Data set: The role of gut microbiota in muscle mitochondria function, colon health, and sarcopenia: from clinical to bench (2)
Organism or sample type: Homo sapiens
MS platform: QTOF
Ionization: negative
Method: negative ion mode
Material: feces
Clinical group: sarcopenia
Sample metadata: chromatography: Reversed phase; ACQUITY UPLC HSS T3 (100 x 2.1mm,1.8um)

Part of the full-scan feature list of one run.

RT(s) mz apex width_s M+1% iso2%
458 424.246 1.4e4 3 - -
459 389.269 1.1e5 3 16 -
459 779.545 4.2e4 2 37 9
459 134.894 9.2e3 4 - -
459 425.247 9.0e3 3 18 21
459 449.290 4.8e3 4 28 10
459 474.246 2.6e3 3 25 -
459 430.243 1.6e3 3 22 -
459 801.527 1.4e3 3 45 -
461 157.123 4.0e3 3 12 -
463 343.248 2.6e4 3 15 2
463 319.204 9.3e3 3 15 27
463 59.015 5.4e3 3 - -
464 473.217 3.3e3 3 28 -
465 436.335 2.5e3 3 - -
467 387.253 9.4e3 3 20 -
468 438.261 2.9e3 6 - -
468 281.248 1.4e3 48 - -
470 313.238 2.0e3 3 22 -
472 171.139 2.6e3 22 12 -
472 389.268 4.8e3 3 25 18
473 229.181 4.4e3 27 - -
477 450.262 1.9e3 4 28 -
477 227.165 1.5e3 29 - -
479 241.217 1.4e3 8 - -
479 438.262 3.6e4 7 15 2
479 118.919 3.0e3 26 - -
486 209.949 1.6e4 4 11 13
486 197.906 3.4e3 5 - -
486 216.880 2.4e3 4 - -
486 218.876 1.7e3 5 - -
486 243.899 2.3e4 4 - -
486 245.895 7.0e3 5 - -
486 170.887 1.4e3 4 - -
487 413.290 1.9e3 5 29 -
487 389.245 2.1e3 5 25 38
488 315.253 2.6e3 4 21 -
488 416.264 1.9e3 6 25 -
489 438.262 1.0e5 3 14 2
489 538.186 3.0e3 3 32 -
